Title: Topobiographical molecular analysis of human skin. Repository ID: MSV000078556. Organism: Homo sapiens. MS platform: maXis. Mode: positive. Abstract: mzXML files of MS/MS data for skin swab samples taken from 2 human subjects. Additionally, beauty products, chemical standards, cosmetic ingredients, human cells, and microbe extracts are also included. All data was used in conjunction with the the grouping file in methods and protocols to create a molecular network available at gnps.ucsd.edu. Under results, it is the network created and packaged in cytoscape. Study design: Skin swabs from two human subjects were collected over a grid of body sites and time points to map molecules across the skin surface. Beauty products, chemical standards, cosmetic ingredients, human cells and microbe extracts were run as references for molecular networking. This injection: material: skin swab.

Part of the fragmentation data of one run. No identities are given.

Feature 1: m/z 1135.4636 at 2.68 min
mzs = { 181.050, 189.092, 219.101, 220.104, 237.110, 249.111, 250.114, 251.123, 267.122, 268.123, 391.175, 392.176, 411.165, 421.183, 549.154 };
intensities = { 4, 4, 36, 6, 12, 100, 23, 7, 72, 10, 7, 3, 4, 11, 5 };

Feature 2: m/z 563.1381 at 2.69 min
mzs = { 99.041, 133.085, 160.093, 177.110, 181.049, 221.154, 305.160, 307.145, 349.184, 365.129, 365.136, 432.225, 543.298, 544.299, 545.302, 560.325, 561.329, 563.141 };
intensities = { 9, 10, 7, 11, 17, 7, 9, 9, 10, 10, 9, 9, 100, 54, 17, 38, 19, 17 };

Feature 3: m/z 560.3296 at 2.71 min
mzs = { 99.045, 136.073, 181.047, 194.127, 219.119, 233.105, 261.131, 337.097, 349.179, 350.188, 365.138, 457.853, 484.188, 543.298, 544.303, 545.321, 547.296, 560.324 };
intensities = { 10, 10, 14, 11, 11, 15, 15, 10, 10, 10, 16, 10, 11, 100, 30, 11, 12, 51 };

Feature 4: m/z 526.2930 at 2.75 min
mzs = { 109.079, 132.076, 139.074, 147.036, 160.030, 183.080, 207.063, 219.093, 223.107, 267.154, 281.132, 283.149, 291.113, 337.096, 404.115, 505.097, 523.167, 526.290 };
intensities = { 18, 18, 24, 21, 19, 18, 23, 19, 18, 54, 77, 40, 18, 21, 17, 21, 21, 100 };

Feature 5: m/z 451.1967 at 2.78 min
mzs = { 95.050, 122.069, 129.074, 140.046, 167.067, 175.074, 181.086, 224.079, 250.096, 251.065, 259.163, 329.135, 347.145, 348.150, 421.182, 433.188, 448.114, 449.175 };
intensities = { 10, 10, 10, 14, 19, 12, 12, 15, 11, 11, 11, 31, 100, 29, 39, 13, 12, 10 };

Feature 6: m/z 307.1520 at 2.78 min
mzs = { 113.030, 145.095, 167.064, 174.039, 178.120, 181.046, 183.025, 193.084, 209.098, 251.043, 253.013, 257.077, 258.162, 273.175, 276.056, 279.140, 285.064, 307.148 };
intensities = { 6, 6, 6, 6, 7, 8, 6, 6, 6, 10, 6, 6, 7, 11, 6, 6, 6, 100 };

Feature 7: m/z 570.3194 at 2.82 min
mzs = { 129.070, 144.056, 159.079, 167.069, 171.074, 181.053, 187.073, 225.104, 230.049, 233.113, 248.818, 249.111, 250.111, 251.121, 267.120, 307.156, 470.660, 570.315 };
intensities = { 6, 5, 9, 5, 5, 18, 5, 4, 4, 5, 4, 48, 11, 11, 27, 5, 4, 100 };

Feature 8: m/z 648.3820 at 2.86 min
mzs = { 99.043, 133.084, 149.061, 155.067, 167.065, 177.112, 181.049, 221.139, 305.159, 307.147, 337.102, 343.105, 366.143, 613.341, 631.350, 632.355, 633.360, 648.379 };
intensities = { 4, 10, 4, 4, 5, 5, 12, 4, 7, 8, 17, 4, 6, 5, 86, 28, 6, 100 };

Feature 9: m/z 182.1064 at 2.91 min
mzs = { 107.069, 154.076, 163.132, 164.136, 182.105 };
intensities = { 14, 5, 100, 11, 44 };

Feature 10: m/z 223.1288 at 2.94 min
mzs = { 99.041, 111.015, 119.024, 119.046, 123.079, 141.092, 142.062, 161.089, 163.131, 189.075, 191.140, 201.074, 203.036, 203.101, 214.120, 215.122, 221.110, 223.129 };
intensities = { 4, 4, 4, 5, 3, 4, 3, 4, 18, 4, 4, 5, 4, 4, 14, 4, 11, 100 };

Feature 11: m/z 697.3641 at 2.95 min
mzs = { 120.098, 134.087, 156.091, 189.086, 235.105, 283.077, 353.190, 389.188, 390.205, 405.196, 566.254, 574.211, 574.714, 625.099, 640.965, 693.423, 694.412, 697.360 };
intensities = { 3, 3, 3, 3, 3, 3, 3, 3, 3, 3, 3, 5, 4, 4, 3, 4, 5, 100 };

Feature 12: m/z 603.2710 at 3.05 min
mzs = { 209.047, 227.057, 228.062, 245.068, 246.068, 263.079, 365.131, 415.163, 416.166, 417.169, 433.175 };
intensities = { 16, 36, 4, 38, 5, 16, 4, 100, 22, 4, 5 };

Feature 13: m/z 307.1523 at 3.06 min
mzs = { 109.064, 123.080, 133.066, 153.034, 167.065, 179.106, 184.073, 191.076, 207.110, 234.050, 245.156, 246.019, 259.966, 279.163, 289.142, 292.193, 305.134, 307.149 };
intensities = { 3, 3, 3, 2, 3, 2, 3, 2, 2, 3, 3, 3, 3, 3, 6, 3, 8, 100 };

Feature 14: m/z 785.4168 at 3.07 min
mzs = { 131.091, 141.059, 216.010, 251.103, 257.086, 276.836, 369.174, 409.210, 409.256, 417.189, 445.185, 605.193, 705.453, 764.421, 781.459, 782.461, 783.464, 785.413 };
intensities = { 1, 1, 1, 1, 1, 1, 2, 1, 2, 1, 4, 2, 1, 2, 4, 3, 2, 100 };

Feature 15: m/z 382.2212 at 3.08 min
mzs = { 133.083, 134.086, 166.090, 185.115, 210.112, 219.121, 232.125, 259.091, 362.721, 370.731, 371.234, 371.732, 373.212, 373.712, 374.217, 379.747, 380.203, 382.220 };
intensities = { 10, 5, 5, 5, 5, 7, 8, 4, 6, 6, 7, 7, 100, 32, 8, 5, 8, 12 };

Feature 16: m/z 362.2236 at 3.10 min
mzs = { 105.033, 106.036, 133.086, 155.100, 163.074, 164.078, 175.088, 177.111, 199.126, 221.135, 243.149, 265.162, 287.682, 327.209, 340.209, 343.149, 343.211, 362.221 };
intensities = { 32, 13, 64, 38, 100, 23, 14, 63, 49, 57, 29, 32, 13, 18, 14, 16, 14, 56 };

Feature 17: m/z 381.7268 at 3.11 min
mzs = { 133.086, 196.085, 219.106, 243.120, 349.229, 351.052, 362.223, 362.721, 365.196, 370.732, 371.204, 371.741, 373.211, 373.715, 374.712, 379.176, 379.201, 380.207 };
intensities = { 39, 17, 18, 16, 17, 25, 46, 38, 23, 25, 16, 17, 100, 55, 25, 32, 18, 22 };

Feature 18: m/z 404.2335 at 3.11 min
mzs = { 133.084, 151.094, 163.070, 175.099, 177.111, 191.071, 195.120, 214.111, 219.117, 221.137, 237.111, 241.135, 263.147, 265.155, 285.159, 307.175, 329.184, 404.232 };
intensities = { 50, 20, 9, 9, 29, 12, 17, 10, 23, 11, 14, 24, 20, 11, 49, 13, 12, 100 };

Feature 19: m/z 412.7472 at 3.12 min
mzs = { 133.084, 175.094, 197.109, 221.131, 230.108, 241.135, 252.122, 285.161, 349.189, 360.722, 371.197, 377.267, 381.183, 404.232, 404.734, 405.235, 411.227, 412.745 };
intensities = { 27, 14, 13, 13, 14, 13, 15, 18, 16, 16, 14, 15, 14, 100, 59, 35, 18, 93 };

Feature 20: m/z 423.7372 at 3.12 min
mzs = { 133.086, 263.151, 265.141, 318.662, 393.210, 404.229, 405.236, 412.746, 413.248, 413.751, 415.222, 415.724, 416.224, 416.730, 421.218, 421.256, 421.760, 423.733 };
intensities = { 12, 10, 9, 13, 9, 20, 14, 26, 26, 8, 100, 62, 16, 9, 10, 12, 11, 41 };

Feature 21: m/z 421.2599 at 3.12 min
mzs = { 113.060, 133.087, 205.049, 259.096, 296.149, 305.160, 315.695, 338.197, 375.199, 404.231, 404.731, 405.238, 412.743, 413.245, 413.744, 415.223, 415.723, 421.256 };
intensities = { 8, 7, 7, 10, 8, 8, 7, 9, 10, 25, 14, 10, 56, 31, 15, 100, 12, 14 };

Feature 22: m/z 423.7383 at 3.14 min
mzs = { 133.067, 177.110, 181.045, 185.114, 209.092, 265.140, 274.136, 278.092, 285.158, 340.134, 340.681, 404.732, 412.752, 413.246, 415.223, 415.719, 416.226, 423.736 };
intensities = { 15, 17, 27, 14, 14, 18, 22, 15, 18, 19, 15, 21, 25, 29, 100, 25, 22, 56 };

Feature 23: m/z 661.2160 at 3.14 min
mzs = { 140.048, 149.056, 151.039, 153.056, 177.055, 181.048, 182.051, 199.057, 297.124, 301.106, 319.114, 319.150, 320.114, 337.184, 343.101, 351.183, 365.134, 366.140 };
intensities = { 11, 10, 18, 20, 30, 100, 8, 14, 8, 25, 21, 11, 10, 9, 25, 9, 23, 10 };

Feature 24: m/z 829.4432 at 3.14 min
mzs = { 107.049, 137.055, 151.034, 201.117, 205.092, 207.144, 335.088, 351.182, 361.170, 371.105, 431.655, 489.289, 508.194, 525.937, 679.173, 787.203, 825.480, 829.438 };
intensities = { 8, 8, 9, 8, 8, 9, 13, 9, 9, 9, 10, 13, 9, 9, 9, 10, 16, 100 };

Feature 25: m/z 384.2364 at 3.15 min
mzs = { 102.065, 133.085, 146.093, 155.100, 177.111, 185.111, 195.121, 199.125, 219.123, 221.137, 222.141, 225.146, 243.151, 265.164, 353.216, 382.192, 382.227, 384.235 };
intensities = { 27, 87, 11, 57, 88, 14, 12, 96, 15, 97, 11, 12, 64, 28, 12, 17, 12, 100 };

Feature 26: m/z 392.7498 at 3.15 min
mzs = { 133.085, 155.099, 166.087, 177.109, 188.099, 199.122, 210.112, 221.137, 232.130, 287.174, 340.204, 373.717, 384.234, 384.735, 385.236, 391.173, 391.209, 392.748 };
intensities = { 46, 19, 12, 50, 26, 19, 16, 23, 17, 11, 11, 12, 100, 69, 17, 20, 19, 52 };

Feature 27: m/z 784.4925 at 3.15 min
mzs = { 107.048, 113.054, 133.083, 147.075, 151.073, 243.092, 306.075, 361.102, 401.115, 499.187, 520.126, 550.678, 560.322, 615.369, 673.388, 767.467, 768.464, 784.491 };
intensities = { 5, 5, 7, 4, 4, 4, 4, 4, 5, 9, 5, 4, 4, 4, 5, 26, 8, 100 };

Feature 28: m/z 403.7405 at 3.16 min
mzs = { 133.088, 144.076, 166.090, 177.109, 232.130, 254.141, 349.207, 366.162, 381.192, 384.235, 384.732, 392.749, 393.245, 395.225, 395.726, 396.225, 401.214, 403.738 };
intensities = { 14, 10, 10, 10, 12, 8, 9, 8, 8, 36, 10, 45, 30, 100, 21, 17, 8, 26 };

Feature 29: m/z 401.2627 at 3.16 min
mzs = { 133.085, 175.097, 210.122, 239.094, 254.143, 295.688, 367.218, 383.200, 384.231, 384.733, 385.221, 392.746, 393.252, 393.716, 395.223, 395.725, 399.095, 399.193 };
intensities = { 23, 12, 20, 12, 12, 11, 16, 12, 50, 26, 16, 100, 41, 11, 86, 34, 13, 12 };

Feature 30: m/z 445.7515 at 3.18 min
mzs = { 133.086, 177.109, 235.097, 241.135, 318.164, 393.209, 426.244, 426.750, 429.232, 434.757, 435.260, 435.764, 437.235, 437.740, 438.238, 443.271, 443.771, 445.749 };
intensities = { 12, 12, 12, 14, 21, 10, 33, 12, 12, 45, 32, 24, 100, 56, 11, 18, 14, 74 };

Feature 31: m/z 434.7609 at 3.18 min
mzs = { 133.086, 177.113, 181.049, 219.122, 233.081, 241.131, 261.128, 263.155, 307.176, 382.191, 382.216, 415.720, 417.148, 425.714, 426.243, 426.744, 433.213, 434.758 };
intensities = { 29, 18, 21, 22, 13, 13, 17, 13, 14, 16, 13, 14, 21, 13, 92, 38, 13, 100 };

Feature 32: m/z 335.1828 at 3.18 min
mzs = { 105.031, 130.073, 143.076, 144.927, 149.059, 150.064, 161.096, 167.066, 200.092, 201.118, 205.129, 227.149, 237.114, 282.051, 299.182, 314.786, 333.159, 335.183 };
intensities = { 16, 17, 11, 13, 16, 16, 11, 14, 13, 11, 11, 11, 13, 12, 14, 12, 14, 100 };

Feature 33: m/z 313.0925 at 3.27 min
mzs = { 94.075, 105.032, 114.034, 121.102, 125.092, 127.075, 149.059, 151.053, 161.136, 177.091, 181.048, 211.073, 217.153, 239.137, 244.114, 297.067, 311.142, 311.180 };
intensities = { 9, 35, 10, 9, 11, 13, 100, 11, 9, 30, 10, 11, 14, 10, 9, 10, 22, 24 };

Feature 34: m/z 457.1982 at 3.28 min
mzs = { 123.044, 135.042, 151.037, 175.040, 189.053, 199.126, 233.110, 245.115, 246.115, 262.141, 288.123, 289.125, 301.097, 305.146, 306.152, 397.160, 455.224, 457.196 };
intensities = { 20, 12, 17, 12, 26, 10, 10, 65, 13, 34, 34, 9, 9, 36, 13, 28, 11, 100 };

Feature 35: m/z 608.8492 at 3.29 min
mzs = { 133.086, 151.038, 221.125, 265.144, 267.157, 287.143, 365.134, 394.208, 481.259, 597.856, 598.356, 598.855, 600.331, 600.832, 601.336, 606.371, 606.870, 608.843 };
intensities = { 14, 13, 11, 15, 20, 11, 20, 12, 11, 13, 27, 13, 50, 27, 12, 46, 25, 100 };

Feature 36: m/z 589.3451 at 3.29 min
mzs = { 111.045, 133.083, 177.112, 181.047, 193.082, 239.144, 243.118, 265.138, 277.099, 333.164, 337.105, 365.132, 441.174, 567.325, 567.829, 578.316, 586.829, 589.342 };
intensities = { 8, 10, 8, 8, 7, 19, 10, 7, 10, 7, 8, 8, 6, 7, 7, 8, 13, 100 };

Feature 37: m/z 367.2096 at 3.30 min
mzs = { 185.114, 187.073, 187.098, 204.070, 209.112, 223.098, 243.100, 251.124, 252.124, 265.098, 291.155, 292.156, 309.166, 311.118, 349.197, 365.134, 365.191, 367.206 };
intensities = { 7, 4, 3, 3, 5, 3, 7, 21, 5, 4, 5, 4, 20, 3, 6, 100, 12, 72 };

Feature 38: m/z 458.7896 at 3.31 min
mzs = { 133.086, 177.108, 188.102, 199.122, 221.140, 230.154, 232.126, 233.114, 251.160, 309.188, 414.758, 450.274, 450.775, 451.263, 451.779, 457.144, 457.191, 458.786 };
intensities = { 28, 31, 31, 21, 19, 16, 30, 17, 14, 18, 16, 51, 18, 14, 18, 16, 27, 100 };

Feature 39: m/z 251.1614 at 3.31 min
mzs = { 95.090, 105.067, 127.059, 128.058, 133.101, 140.981, 150.063, 155.060, 179.013, 192.088, 195.123, 199.086, 205.152, 207.124, 210.056, 211.118, 235.128, 251.159 };
intensities = { 12, 10, 9, 10, 11, 11, 10, 10, 11, 11, 10, 9, 11, 14, 11, 11, 11, 100 };

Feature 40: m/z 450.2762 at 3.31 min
mzs = { 124.078, 133.084, 163.075, 177.110, 207.134, 221.135, 232.147, 243.151, 251.122, 265.162, 267.157, 283.174, 285.181, 309.193, 313.102, 353.219, 429.258, 435.264 };
intensities = { 34, 100, 30, 63, 32, 35, 31, 49, 37, 77, 43, 51, 33, 34, 41, 34, 33, 40 };

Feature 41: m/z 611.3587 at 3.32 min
mzs = { 111.041, 133.085, 155.066, 219.065, 267.157, 295.156, 309.180, 337.105, 338.111, 365.135, 366.132, 558.840, 601.330, 608.841, 609.214, 609.292, 609.347, 611.355 };
intensities = { 7, 19, 7, 8, 11, 7, 8, 12, 7, 8, 7, 8, 7, 11, 7, 11, 10, 100 };

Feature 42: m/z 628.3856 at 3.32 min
mzs = { 131.072, 133.085, 199.098, 239.167, 261.127, 265.139, 283.179, 313.162, 393.206, 437.232, 525.286, 619.870, 620.371, 622.345, 622.856, 623.352, 626.844, 628.384 };
intensities = { 12, 17, 14, 13, 15, 22, 13, 18, 25, 17, 12, 52, 39, 62, 15, 12, 13, 100 };

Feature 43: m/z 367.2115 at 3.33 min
mzs = { 121.036, 135.080, 167.083, 169.076, 221.116, 251.124, 251.161, 265.134, 279.168, 293.126, 307.141, 309.165, 333.201, 336.186, 349.197, 365.134, 365.190, 367.207 };
intensities = { 3, 3, 3, 3, 4, 30, 6, 6, 4, 5, 3, 16, 5, 3, 4, 100, 25, 71 };

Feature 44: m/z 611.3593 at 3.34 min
mzs = { 111.042, 133.089, 185.102, 251.086, 267.155, 285.181, 313.162, 325.127, 337.101, 365.127, 366.138, 431.183, 578.816, 584.041, 608.300, 608.836, 609.333, 611.350 };
intensities = { 13, 14, 8, 10, 26, 8, 11, 8, 11, 11, 8, 11, 13, 8, 8, 17, 24, 100 };

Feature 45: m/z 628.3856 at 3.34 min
mzs = { 107.086, 217.104, 335.185, 337.103, 349.189, 351.184, 351.212, 437.240, 481.257, 525.277, 608.314, 611.867, 619.863, 620.366, 620.869, 622.345, 622.847, 628.386 };
intensities = { 11, 12, 13, 17, 10, 11, 10, 11, 15, 14, 11, 11, 29, 26, 16, 26, 15, 100 };

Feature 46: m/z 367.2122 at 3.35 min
mzs = { 165.088, 251.125, 293.138, 309.167, 349.198, 365.135, 365.194, 367.207 };
intensities = { 3, 9, 4, 6, 4, 100, 20, 34 };

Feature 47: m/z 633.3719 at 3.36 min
mzs = { 111.044, 113.058, 133.083, 207.137, 239.145, 323.155, 331.174, 337.106, 337.201, 365.132, 407.194, 417.243, 470.278, 611.341, 622.354, 630.851, 631.359, 633.365 };
intensities = { 6, 9, 10, 5, 4, 4, 4, 12, 6, 13, 5, 4, 5, 5, 4, 12, 12, 100 };

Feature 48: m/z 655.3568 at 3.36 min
mzs = { 133.088, 163.074, 217.101, 231.100, 283.175, 313.157, 338.107, 393.204, 425.154, 525.282, 526.311, 644.360, 645.358, 652.342, 652.868, 653.211, 653.371, 655.350 };
intensities = { 2, 3, 2, 2, 2, 3, 5, 3, 4, 2, 3, 6, 3, 10, 23, 3, 19, 100 };

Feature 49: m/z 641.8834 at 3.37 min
mzs = { 111.046, 133.086, 177.111, 243.124, 261.131, 287.142, 292.177, 323.140, 353.167, 361.163, 367.054, 383.198, 385.125, 417.155, 577.539, 633.371, 633.864, 641.884 };
intensities = { 13, 20, 14, 11, 13, 13, 11, 12, 12, 13, 11, 13, 17, 29, 13, 52, 16, 100 };

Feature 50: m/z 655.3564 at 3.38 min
mzs = { 133.084, 195.121, 215.138, 313.160, 314.165, 365.142, 367.204, 393.207, 476.836, 525.283, 580.329, 644.362, 644.859, 645.375, 652.339, 652.868, 653.370, 655.349 };
intensities = { 8, 6, 5, 30, 6, 4, 5, 6, 4, 5, 4, 10, 4, 5, 10, 19, 14, 100 };

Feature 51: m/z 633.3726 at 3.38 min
mzs = { 111.050, 133.085, 199.095, 223.134, 313.161, 337.101, 345.100, 345.125, 365.137, 366.148, 382.728, 413.243, 415.247, 544.811, 611.338, 622.794, 630.846, 633.367 };
intensities = { 8, 9, 12, 8, 12, 18, 8, 13, 22, 14, 10, 8, 11, 9, 11, 9, 8, 100 };

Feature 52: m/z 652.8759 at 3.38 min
mzs = { 133.084, 155.068, 193.117, 313.161, 314.165, 347.142, 363.176, 364.189, 365.102, 365.135, 365.190, 367.209, 641.880, 644.363, 650.395, 650.897, 651.321, 652.874 };
intensities = { 16, 7, 8, 100, 13, 10, 17, 9, 19, 12, 14, 11, 10, 12, 17, 27, 7, 38 };

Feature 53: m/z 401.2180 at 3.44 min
mzs = { 109.100, 129.056, 151.037, 181.045, 185.048, 185.113, 201.112, 202.115, 203.070, 203.125, 221.083, 223.093, 229.098, 249.111, 350.201, 365.191, 367.208, 399.300 };
intensities = { 18, 26, 16, 17, 20, 32, 100, 11, 15, 20, 10, 75, 10, 32, 14, 12, 12, 12 };

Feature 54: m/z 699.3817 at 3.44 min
mzs = { 111.043, 133.084, 163.076, 167.073, 199.057, 243.120, 343.100, 437.236, 525.280, 688.380, 688.880, 689.379, 695.414, 696.363, 696.898, 697.249, 697.400, 699.378 };
intensities = { 6, 10, 6, 6, 6, 6, 6, 6, 7, 9, 9, 6, 9, 17, 67, 12, 45, 100 };

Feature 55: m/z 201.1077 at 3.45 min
mzs = { 101.059, 109.102, 111.043, 112.045, 113.058, 121.071, 121.101, 129.052, 131.085, 139.112, 140.048, 145.090, 147.066, 149.102, 155.106, 183.101, 185.115, 201.111 };
intensities = { 51, 5, 56, 12, 6, 4, 22, 45, 5, 21, 9, 5, 7, 6, 8, 7, 6, 100 };

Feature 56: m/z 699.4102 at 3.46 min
mzs = { 107.049, 124.049, 133.085, 137.060, 181.050, 195.128, 343.104, 463.255, 464.397, 580.829, 677.357, 696.230, 696.363, 696.894, 697.246, 697.394, 697.903, 699.407 };
intensities = { 5, 4, 13, 5, 6, 5, 9, 4, 4, 6, 5, 4, 5, 12, 71, 12, 9, 100 };

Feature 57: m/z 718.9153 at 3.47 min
mzs = { 131.070, 133.085, 177.113, 181.048, 233.082, 243.119, 261.129, 283.172, 343.101, 357.128, 393.207, 482.261, 707.922, 708.416, 710.396, 716.434, 716.935, 718.910 };
intensities = { 13, 18, 14, 47, 14, 17, 13, 13, 37, 12, 17, 14, 17, 15, 14, 77, 56, 100 };

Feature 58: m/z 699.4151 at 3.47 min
mzs = { 133.083, 177.110, 181.049, 206.107, 263.137, 280.194, 283.174, 325.092, 337.100, 343.104, 351.210, 365.175, 481.265, 696.230, 696.371, 696.898, 697.242, 699.409 };
intensities = { 26, 13, 14, 10, 10, 11, 12, 15, 13, 17, 15, 15, 11, 10, 15, 14, 78, 100 };

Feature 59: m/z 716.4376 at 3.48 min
mzs = { 105.068, 133.082, 137.059, 177.114, 181.049, 182.050, 199.058, 233.082, 325.091, 343.100, 345.108, 357.127, 365.135, 401.165, 707.920, 708.426, 710.398, 716.434 };
intensities = { 11, 16, 12, 14, 100, 14, 19, 16, 12, 52, 9, 12, 10, 15, 25, 11, 13, 60 };

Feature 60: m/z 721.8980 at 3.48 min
mzs = { 133.086, 182.053, 191.103, 219.072, 221.130, 227.137, 279.167, 291.153, 375.199, 383.204, 635.330, 710.390, 718.386, 718.908, 719.052, 719.414, 719.917, 721.903 };
intensities = { 23, 15, 11, 9, 12, 9, 12, 11, 9, 16, 9, 10, 16, 73, 10, 60, 40, 100 };

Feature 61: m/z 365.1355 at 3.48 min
mzs = { 111.058, 127.070, 133.060, 137.093, 139.073, 147.036, 173.088, 253.068, 277.081, 278.085, 302.146, 313.194, 323.999, 329.156, 331.185, 363.174, 363.203, 365.134 };
intensities = { 2, 2, 2, 3, 2, 2, 2, 2, 2, 2, 2, 2, 2, 3, 2, 9, 3, 100 };

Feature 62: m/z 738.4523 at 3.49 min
mzs = { 117.092, 133.086, 177.110, 221.116, 283.177, 343.105, 393.209, 395.199, 399.165, 437.236, 481.259, 525.285, 569.311, 729.936, 732.405, 732.904, 735.341, 738.447 };
intensities = { 9, 24, 13, 8, 8, 9, 8, 8, 8, 14, 8, 16, 14, 11, 15, 12, 9, 100 };

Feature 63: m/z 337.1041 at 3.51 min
mzs = { 94.039, 124.045, 135.077, 150.072, 151.033, 160.073, 163.114, 181.123, 183.081, 211.066, 247.092, 261.154, 277.185, 289.110, 293.088, 335.145, 335.181, 337.103 };
intensities = { 4, 4, 4, 6, 4, 5, 5, 4, 5, 5, 5, 5, 4, 4, 5, 13, 27, 100 };

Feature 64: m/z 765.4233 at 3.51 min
mzs = { 117.066, 133.083, 181.047, 309.162, 343.102, 393.212, 448.283, 525.287, 595.334, 752.949, 754.419, 754.910, 761.466, 761.966, 762.407, 762.937, 763.433, 765.419 };
intensities = { 4, 4, 10, 6, 6, 5, 4, 4, 5, 7, 6, 4, 6, 6, 16, 58, 61, 100 };

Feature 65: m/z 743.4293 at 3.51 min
mzs = { 133.085, 135.102, 163.037, 177.112, 181.048, 205.085, 313.060, 325.082, 385.166, 419.222, 525.282, 602.355, 624.368, 649.733, 740.223, 740.926, 741.427, 743.432 };
intensities = { 13, 6, 6, 12, 10, 6, 8, 8, 7, 6, 6, 7, 6, 6, 8, 37, 23, 100 };

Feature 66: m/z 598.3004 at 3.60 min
mzs = { 124.999, 145.102, 160.071, 166.095, 184.071, 239.163, 258.155, 339.130, 363.717, 400.149, 442.687, 461.873, 463.164, 470.251, 574.640, 575.313, 595.351, 598.298 };
intensities = { 16, 10, 8, 8, 54, 9, 7, 10, 8, 7, 8, 8, 7, 7, 8, 7, 10, 100 };

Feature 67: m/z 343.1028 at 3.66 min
mzs = { 105.032, 105.064, 145.056, 163.075, 164.077, 165.096, 181.049, 182.054, 188.078, 189.117, 211.166, 225.102, 240.096, 272.103, 291.196, 293.210, 311.221, 315.665 };
intensities = { 33, 6, 5, 100, 17, 6, 27, 11, 5, 6, 9, 7, 6, 6, 8, 8, 10, 6 };

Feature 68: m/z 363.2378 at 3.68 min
mzs = { 105.031, 155.106, 163.073, 164.078, 195.095, 207.134, 217.141, 221.101, 227.110, 229.079, 271.189, 274.177, 277.112, 278.151, 291.165, 345.231, 361.164, 361.191 };
intensities = { 92, 31, 92, 61, 100, 43, 82, 29, 31, 28, 28, 39, 29, 36, 33, 69, 74, 29 };

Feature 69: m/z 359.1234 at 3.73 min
mzs = { 105.032, 152.059, 153.068, 155.000, 163.074, 164.076, 173.057, 205.081, 238.055, 287.098, 290.040, 293.216, 307.193, 325.137, 329.101, 333.132, 357.132, 359.121 };
intensities = { 28, 9, 6, 6, 92, 10, 6, 6, 7, 7, 7, 6, 9, 7, 22, 7, 9, 100 };

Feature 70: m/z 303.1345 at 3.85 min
mzs = { 105.034, 137.061, 175.034, 201.046, 206.087, 209.089, 215.089, 216.091, 229.125, 235.081, 236.082, 245.150, 253.090, 254.092, 255.090, 267.196, 301.102, 303.131 };
intensities = { 40, 11, 7, 8, 13, 9, 100, 12, 7, 13, 14, 13, 29, 14, 12, 12, 8, 27 };

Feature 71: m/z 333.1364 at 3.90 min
mzs = { 105.032, 141.097, 143.088, 149.058, 150.064, 160.987, 197.013, 209.060, 236.086, 245.093, 251.056, 295.185, 296.191, 302.112, 315.122, 316.118, 331.149, 331.194 };
intensities = { 21, 8, 7, 100, 22, 11, 10, 8, 60, 28, 9, 9, 12, 9, 21, 9, 14, 10 };

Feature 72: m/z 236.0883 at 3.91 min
mzs = { 105.032, 147.029, 160.991, 162.003, 163.073, 178.998, 196.054, 197.010, 202.104, 214.073, 215.019, 216.075, 217.079, 223.079, 224.083, 226.080, 232.086, 236.087 };
intensities = { 42, 8, 20, 9, 100, 31, 8, 22, 7, 9, 8, 8, 9, 37, 13, 8, 36, 8 };

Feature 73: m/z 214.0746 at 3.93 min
mzs = { 105.032, 111.045, 123.041, 124.045, 127.072, 129.053, 131.048, 133.106, 150.061, 160.988, 177.089, 180.078, 195.100, 195.133, 196.103, 197.116, 203.076, 212.112 };
intensities = { 70, 14, 28, 11, 18, 34, 12, 14, 12, 12, 11, 12, 100, 18, 13, 24, 12, 12 };

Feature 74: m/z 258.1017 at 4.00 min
mzs = { 105.032, 106.036, 163.075, 164.077, 197.010, 215.022, 217.083, 236.088, 239.127, 240.129, 245.091, 258.101 };
intensities = { 37, 4, 100, 12, 4, 3, 4, 8, 34, 12, 4, 26 };
